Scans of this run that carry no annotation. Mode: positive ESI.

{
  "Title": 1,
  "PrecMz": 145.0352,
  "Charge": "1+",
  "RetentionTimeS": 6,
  "peaks": [[138.9912, 3], [122.0192, 66], [121.9661, 20], [120.9809, 23], [103.9558, 2], [102.9702, 31], [97.0076, 6], [85.9629, 3], [84.9598, 100], [62.9294, 3], [56.9652, 5]]
}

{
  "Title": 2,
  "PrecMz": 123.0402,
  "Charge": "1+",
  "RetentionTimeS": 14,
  "peaks": [[119.0357, 4], [118.0348, 46], [101.0250, 8], [100.0243, 100], [88.0231, 22], [82.0138, 8], [79.0180, 25], [77.0085, 7], [70.0127, 2], [58.9982, 5], [56.9652, 7]]
}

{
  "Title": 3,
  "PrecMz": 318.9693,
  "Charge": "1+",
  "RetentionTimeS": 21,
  "peaks": [[204.0563, 4], [203.0525, 87], [138.9065, 21], [82.9451, 9], [80.9480, 100]]
}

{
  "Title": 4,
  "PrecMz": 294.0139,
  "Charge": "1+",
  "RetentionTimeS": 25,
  "peaks": [[289.0099, 13], [270.9981, 59], [262.0168, 3], [261.0142, 100], [252.9882, 5], [243.0039, 67], [217.0246, 3], [198.9262, 3], [194.1022, 3], [160.1334, 2], [160.0602, 9], [159.9687, 2], [120.9809, 5], [113.0209, 3], [102.9700, 9], [84.9598, 50]]
}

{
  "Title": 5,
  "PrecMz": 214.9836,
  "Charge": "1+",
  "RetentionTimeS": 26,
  "peaks": [[214.9837, 6], [174.9912, 6], [170.1519, 5], [165.0080, 7], [153.1939, 4], [151.9374, 33], [149.9406, 75], [142.9813, 6], [133.9267, 6], [131.9297, 27], [105.0332, 3], [88.0757, 5], [72.0811, 100], [64.0061, 3], [55.9973, 3]]
}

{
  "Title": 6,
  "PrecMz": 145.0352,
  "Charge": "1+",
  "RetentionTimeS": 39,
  "peaks": [[138.9914, 3], [122.0192, 68], [121.9660, 9], [120.9807, 20], [102.9702, 34], [97.0076, 6], [85.9631, 2], [84.9597, 100], [56.9652, 4]]
}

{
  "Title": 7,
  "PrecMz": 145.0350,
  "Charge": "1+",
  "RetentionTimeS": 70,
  "peaks": [[138.9914, 3], [122.0191, 69], [121.9660, 15], [120.9807, 22], [102.9702, 31], [100.1119, 3], [97.0075, 6], [85.9631, 2], [84.9597, 100], [62.9294, 3], [56.9653, 3]]
}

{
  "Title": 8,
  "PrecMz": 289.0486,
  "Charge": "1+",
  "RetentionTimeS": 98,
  "peaks": [[289.0484, 3], [279.0641, 40], [266.9106, 20], [262.0588, 6], [261.0542, 100], [248.8999, 30], [243.0445, 3], [238.9144, 6], [237.9079, 12], [235.0749, 10], [227.2000, 3], [220.9057, 10], [217.0643, 19], [215.0482, 5], [210.9208, 11], [201.9928, 3], [192.9106, 13], [192.0331, 15], [105.1085, 3], [90.9767, 14], [84.9597, 17], [56.9653, 6]]
}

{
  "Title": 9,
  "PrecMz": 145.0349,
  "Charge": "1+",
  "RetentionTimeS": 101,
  "peaks": [[138.9911, 3], [122.0191, 65], [121.9660, 14], [120.9806, 22], [118.0650, 4], [102.9701, 30], [97.0076, 7], [85.9631, 2], [84.9597, 100], [62.9294, 2], [56.9652, 4]]
}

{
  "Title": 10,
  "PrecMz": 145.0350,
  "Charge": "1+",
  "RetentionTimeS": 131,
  "peaks": [[138.9913, 3], [122.0191, 73], [121.9660, 14], [120.9807, 21], [102.9702, 31], [97.0075, 7], [85.9631, 3], [84.9597, 100], [56.9652, 4]]
}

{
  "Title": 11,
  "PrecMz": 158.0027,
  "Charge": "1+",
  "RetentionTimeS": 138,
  "peaks": [[153.9557, 25], [146.9612, 54], [135.9453, 30], [129.9788, 11], [128.9506, 56], [125.9609, 17], [125.0024, 100], [123.9453, 3], [115.9640, 3], [114.9714, 3], [111.9682, 20], [108.9579, 6], [107.9503, 7], [106.9918, 31], [97.0075, 40], [90.9476, 14], [88.9684, 12], [88.9523, 4], [78.9970, 5], [72.9373, 11], [70.9420, 3], [55.9348, 52]]
}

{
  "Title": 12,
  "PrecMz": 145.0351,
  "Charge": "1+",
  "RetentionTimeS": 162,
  "peaks": [[138.9912, 3], [122.0191, 71], [121.9660, 13], [120.9807, 23], [102.9702, 31], [97.0075, 6], [85.9631, 3], [84.9597, 100], [62.9294, 3], [56.9653, 4]]
}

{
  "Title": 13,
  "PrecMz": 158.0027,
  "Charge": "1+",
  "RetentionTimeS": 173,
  "peaks": [[153.9558, 26], [146.9612, 57], [135.9453, 26], [129.9788, 11], [128.9506, 57], [125.9610, 17], [125.0024, 100], [123.9452, 3], [114.9716, 5], [113.9636, 3], [111.9683, 20], [108.9579, 4], [107.9504, 9], [106.9918, 32], [97.0075, 43], [90.9477, 15], [88.9684, 11], [78.9972, 5], [73.9452, 4], [72.9373, 12], [70.9420, 4], [55.9348, 52]]
}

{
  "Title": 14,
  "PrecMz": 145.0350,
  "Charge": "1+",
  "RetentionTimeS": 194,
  "peaks": [[145.0352, 2], [138.9910, 3], [122.0191, 90], [121.9660, 26], [120.9807, 22], [102.9702, 33], [97.0075, 8], [90.0196, 2], [84.9597, 100], [62.9294, 5], [56.9652, 4]]
}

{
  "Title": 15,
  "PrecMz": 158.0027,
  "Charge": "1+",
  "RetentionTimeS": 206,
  "peaks": [[153.9558, 24], [146.9612, 47], [135.9452, 21], [129.9792, 5], [128.9506, 50], [125.9610, 14], [125.0024, 100], [117.9592, 3], [115.9638, 4], [114.9715, 4], [111.9682, 9], [108.9583, 5], [107.9503, 7], [106.9918, 32], [105.9347, 3], [97.0075, 45], [90.9475, 11], [88.9684, 9], [78.9971, 5], [72.9374, 9], [56.9652, 4], [55.9348, 46]]
}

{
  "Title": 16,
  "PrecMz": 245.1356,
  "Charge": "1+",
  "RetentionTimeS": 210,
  "peaks": [[245.1348, 100], [240.9109, 14], [224.9113, 8], [209.9048, 7], [106.9479, 6], [86.0963, 11], [71.9749, 7]]
}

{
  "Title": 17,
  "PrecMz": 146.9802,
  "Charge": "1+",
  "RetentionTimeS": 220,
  "peaks": [[146.9809, 5], [142.0252, 11], [128.0185, 2], [124.9736, 2], [124.0149, 66], [123.9642, 100], [123.0225, 8], [122.0186, 14], [120.0235, 2], [106.9631, 4], [105.9540, 4], [102.9699, 3], [97.0075, 20], [88.9523, 21], [84.9596, 11], [64.9277, 15]]
}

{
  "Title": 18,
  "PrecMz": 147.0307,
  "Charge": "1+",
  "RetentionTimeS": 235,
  "peaks": [[142.0255, 12], [124.9742, 3], [124.0148, 81], [123.9643, 100], [123.0226, 5], [122.9693, 2], [122.0192, 15], [120.0239, 4], [107.0099, 3], [106.9630, 3], [105.9538, 5], [102.9703, 3], [97.0075, 20], [92.0180, 5], [88.9526, 14], [86.9555, 3], [84.9597, 23], [64.9277, 16], [56.9653, 2]]
}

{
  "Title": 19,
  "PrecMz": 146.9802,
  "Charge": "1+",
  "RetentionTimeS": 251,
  "peaks": [[146.9808, 3], [142.0255, 12], [124.0149, 67], [123.9643, 100], [123.0225, 8], [122.0190, 20], [120.0240, 4], [106.9628, 3], [105.9537, 4], [102.9702, 3], [97.0075, 13], [92.0181, 5], [88.9525, 13], [86.9559, 3], [84.9598, 22], [64.9276, 18]]
}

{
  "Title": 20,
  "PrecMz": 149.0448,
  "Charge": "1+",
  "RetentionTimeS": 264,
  "peaks": [[149.0448, 25], [132.0037, 16], [130.9664, 22], [126.9718, 5], [125.9609, 27], [122.0192, 100], [121.0282, 4], [107.9501, 19], [105.9626, 5], [105.0334, 6], [102.9628, 3], [102.8940, 3], [99.0033, 34], [97.0073, 15], [93.0367, 5], [91.0574, 5], [89.9395, 5], [88.9528, 4], [81.0448, 6], [74.0964, 3], [67.9351, 6]]
}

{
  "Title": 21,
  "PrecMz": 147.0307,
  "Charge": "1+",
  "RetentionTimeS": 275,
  "peaks": [[142.0254, 9], [124.0149, 49], [123.9643, 100], [123.0226, 3], [122.0190, 9], [120.9810, 3], [105.9538, 7], [102.9698, 3], [97.0075, 10], [88.9527, 9], [84.9597, 17], [83.0129, 3], [64.9276, 16]]
}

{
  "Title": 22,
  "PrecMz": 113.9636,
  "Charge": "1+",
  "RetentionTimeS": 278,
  "peaks": [[113.9637, 7], [108.9581, 11], [100.0242, 3], [99.0060, 4], [96.0806, 11], [91.0572, 8], [91.0005, 7], [90.9476, 32], [90.0196, 4], [90.0007, 4], [80.0345, 36], [72.9373, 48], [71.0293, 100], [60.9581, 3]]
}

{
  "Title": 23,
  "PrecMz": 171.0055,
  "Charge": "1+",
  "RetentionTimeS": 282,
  "peaks": [[150.0141, 100], [149.9402, 9], [148.9770, 29], [132.0035, 15], [131.9302, 3], [130.9664, 11], [125.9609, 10], [122.0191, 63], [107.9502, 6], [99.0032, 12], [90.9031, 3]]
}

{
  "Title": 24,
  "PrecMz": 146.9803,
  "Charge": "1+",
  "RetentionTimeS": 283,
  "peaks": [[146.9812, 3], [142.0256, 8], [124.0149, 48], [123.9643, 100], [123.0223, 3], [122.0193, 10], [120.9807, 4], [106.9632, 4], [105.9539, 10], [102.9701, 2], [97.0077, 10], [92.0179, 2], [88.9527, 9], [84.9598, 13], [83.0131, 4], [64.9275, 19]]
}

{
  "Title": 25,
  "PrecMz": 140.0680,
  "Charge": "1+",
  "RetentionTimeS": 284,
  "peaks": [[140.0681, 96], [116.9721, 10], [116.9649, 14], [116.0019, 6], [114.0888, 6], [111.9683, 3], [100.0243, 4], [97.9911, 5], [75.0999, 2], [74.9755, 3], [74.0966, 64], [58.9611, 3], [56.9652, 100]]
}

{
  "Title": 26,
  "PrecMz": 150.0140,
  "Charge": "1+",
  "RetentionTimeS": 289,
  "peaks": [[150.0143, 71], [146.0299, 10], [144.9830, 4], [140.9512, 4], [140.0300, 5], [132.0037, 9], [130.9660, 5], [128.0192, 38], [126.9723, 4], [125.9608, 6], [122.0965, 5], [122.0190, 100], [118.0347, 10], [113.9637, 4], [107.9501, 4], [105.0032, 16], [100.0241, 17], [99.0032, 36], [97.0077, 4], [95.0307, 4], [87.0041, 13], [67.9352, 4]]
}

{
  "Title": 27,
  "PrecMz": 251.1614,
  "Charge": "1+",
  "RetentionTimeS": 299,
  "peaks": [[251.1619, 100], [247.0852, 12], [246.9230, 4], [229.0751, 14], [113.0067, 3], [91.8868, 4], [80.9484, 7], [59.0496, 3]]
}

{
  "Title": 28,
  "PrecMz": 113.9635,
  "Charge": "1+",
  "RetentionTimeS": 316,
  "peaks": [[113.9636, 5], [108.9581, 5], [100.0242, 5], [100.0058, 4], [99.0061, 4], [96.0807, 5], [91.0573, 2], [91.0009, 4], [90.9476, 19], [90.0007, 4], [80.0345, 38], [72.9374, 30], [72.0811, 2], [71.0293, 100]]
}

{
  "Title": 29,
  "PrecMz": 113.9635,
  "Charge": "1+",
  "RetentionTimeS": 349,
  "peaks": [[113.9634, 3], [108.9580, 4], [100.0243, 6], [100.0060, 4], [99.0056, 5], [96.0806, 3], [91.0570, 2], [91.0008, 8], [90.9476, 12], [90.0007, 6], [80.0345, 34], [72.9373, 23], [71.0293, 100], [69.0451, 2], [62.0240, 2]]
}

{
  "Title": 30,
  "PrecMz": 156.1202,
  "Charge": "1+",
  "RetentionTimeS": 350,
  "peaks": [[151.9604, 3], [144.9660, 7], [133.9744, 12], [133.9500, 5], [133.1042, 21], [132.9764, 3], [131.9739, 13], [128.0888, 4], [126.9555, 7], [121.0679, 3], [115.9640, 23], [113.9637, 23], [105.0729, 100], [93.0365, 7], [92.9480, 3], [90.9476, 8], [77.0418, 10], [74.9376, 6], [74.9311, 3], [72.9373, 14], [56.9652, 8], [53.9395, 5]]
}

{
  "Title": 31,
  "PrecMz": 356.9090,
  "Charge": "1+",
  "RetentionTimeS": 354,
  "peaks": [[349.8978, 7], [333.8495, 18], [305.8577, 14], [288.9214, 10], [220.9345, 45], [178.8832, 8], [90.9766, 100], [80.9481, 12], [54.9320, 5]]
}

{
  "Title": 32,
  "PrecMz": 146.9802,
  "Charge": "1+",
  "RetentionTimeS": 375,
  "peaks": [[146.9802, 6], [142.0256, 3], [124.0148, 18], [123.9643, 100], [122.9696, 3], [122.0196, 3], [105.9537, 8], [92.0181, 3], [84.9598, 3], [64.9276, 20]]
}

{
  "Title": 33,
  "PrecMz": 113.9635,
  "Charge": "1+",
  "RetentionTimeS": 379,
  "peaks": [[113.9635, 3], [108.9583, 3], [100.0243, 6], [100.0058, 6], [99.0060, 7], [96.0807, 3], [95.0603, 8], [91.0009, 9], [90.9476, 13], [90.0006, 7], [80.0345, 35], [72.9374, 17], [72.0810, 2], [71.0293, 100], [69.0450, 2], [62.0242, 4], [59.0609, 3]]
}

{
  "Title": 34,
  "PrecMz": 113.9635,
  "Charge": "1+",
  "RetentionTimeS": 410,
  "peaks": [[108.9580, 2], [100.0241, 5], [100.0059, 4], [99.0061, 5], [96.0807, 3], [95.0602, 5], [91.0008, 8], [90.9476, 4], [90.0007, 6], [80.0345, 33], [72.9373, 7], [71.0293, 100], [69.0450, 3], [68.0496, 2], [62.0241, 3], [59.0608, 3]]
}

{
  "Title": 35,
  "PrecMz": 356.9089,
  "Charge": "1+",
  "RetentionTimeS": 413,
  "peaks": [[333.8527, 8], [309.8992, 11], [288.9204, 10], [287.8844, 10], [220.9342, 70], [179.1099, 6], [126.1641, 6], [90.9765, 100], [82.1030, 5]]
}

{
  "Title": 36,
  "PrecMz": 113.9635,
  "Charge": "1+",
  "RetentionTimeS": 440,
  "peaks": [[100.0243, 4], [100.0056, 7], [99.0059, 9], [96.0806, 2], [95.0602, 5], [91.0008, 9], [90.9475, 2], [90.0007, 9], [80.0345, 33], [72.9373, 5], [72.0809, 2], [71.0293, 100], [69.0450, 4], [62.0241, 2], [59.0607, 3]]
}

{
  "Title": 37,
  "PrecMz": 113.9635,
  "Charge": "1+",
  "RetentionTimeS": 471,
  "peaks": [[100.0240, 4], [100.0057, 8], [99.0059, 12], [95.0606, 4], [91.0007, 8], [90.9475, 2], [90.0007, 10], [80.0345, 35], [72.9373, 3], [72.0809, 2], [71.0293, 100], [69.0450, 4], [62.0241, 3], [59.0607, 5]]
}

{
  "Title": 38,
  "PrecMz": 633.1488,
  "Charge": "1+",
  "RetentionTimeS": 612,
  "peaks": [[633.1493, 100], [475.0471, 4], [377.0783, 4], [374.0981, 5], [364.3489, 4], [361.0287, 5], [359.0665, 7], [358.0704, 8], [357.0687, 20], [302.0579, 5], [301.0591, 8], [287.0085, 5], [225.0616, 7], [224.0649, 5], [124.1481, 3], [93.0544, 7], [91.0573, 37], [85.9281, 3], [73.0471, 5]]
}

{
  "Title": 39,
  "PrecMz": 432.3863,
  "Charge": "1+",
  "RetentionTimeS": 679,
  "peaks": [[432.3860, 48], [206.1262, 9], [205.1215, 9], [178.0954, 2], [167.0968, 13], [166.0945, 62], [165.0908, 100], [164.0832, 45], [163.1123, 3], [136.0886, 3], [80.1134, 3]]
}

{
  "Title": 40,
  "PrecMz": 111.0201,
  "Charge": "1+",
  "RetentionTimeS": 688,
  "peaks": [[98.0074, 14], [97.0097, 100], [88.0041, 62], [70.0654, 93]]
}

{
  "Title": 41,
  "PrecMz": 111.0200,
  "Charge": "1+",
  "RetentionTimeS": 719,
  "peaks": [[97.0095, 58], [96.0682, 15], [91.0808, 13], [88.0041, 100], [70.0654, 92], [61.0730, 11]]
}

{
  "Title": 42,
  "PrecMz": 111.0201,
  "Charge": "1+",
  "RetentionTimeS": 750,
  "peaks": [[98.0072, 55], [97.0096, 81], [88.0042, 74], [70.0653, 100], [55.0284, 11]]
}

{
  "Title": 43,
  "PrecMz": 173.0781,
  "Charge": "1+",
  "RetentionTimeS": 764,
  "peaks": [[173.0785, 100], [156.6451, 5], [130.6288, 5], [58.3281, 5], [56.8665, 4], [51.6582, 4], [51.0482, 4]]
}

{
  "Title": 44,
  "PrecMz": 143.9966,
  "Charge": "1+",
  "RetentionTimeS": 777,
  "peaks": [[121.9660, 19], [88.0231, 59], [84.9597, 6], [81.0143, 2], [79.0179, 100], [70.0127, 12], [62.9294, 3], [56.9652, 12]]
}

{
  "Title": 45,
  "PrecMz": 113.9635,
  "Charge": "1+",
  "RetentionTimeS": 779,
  "peaks": [[100.0242, 5], [91.0010, 9], [90.9476, 5], [90.0006, 2], [80.0345, 34], [72.9373, 7], [71.0293, 100], [62.0240, 3]]
}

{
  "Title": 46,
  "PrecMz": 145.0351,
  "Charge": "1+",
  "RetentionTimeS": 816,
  "peaks": [[138.9910, 3], [122.0191, 61], [121.9660, 11], [120.9808, 24], [102.9702, 35], [97.0075, 5], [85.9630, 2], [84.9597, 100], [62.9293, 2], [56.9652, 4]]
}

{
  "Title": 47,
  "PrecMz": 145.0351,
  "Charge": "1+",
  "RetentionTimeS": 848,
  "peaks": [[138.9914, 3], [122.0192, 74], [121.9661, 35], [120.9807, 22], [103.9554, 3], [102.9702, 32], [97.0076, 7], [85.9631, 2], [84.9598, 100], [62.9294, 6], [56.9652, 4]]
}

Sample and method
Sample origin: Homo sapiens
Acquired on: Q Exactive
Study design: NIST SRM 1950 human serum was extracted and serially diluted to benchmark feature-based molecular networking. Dilution factors were run in triplicate with control samples, blanks, QCs and washes.
Extract: 80% ethanol
Method: C18 Polar column, Q Exactive, LC-MS/MS
Dose: dilution factor 0.25
Material: serum (NIST SRM 1950)
Title: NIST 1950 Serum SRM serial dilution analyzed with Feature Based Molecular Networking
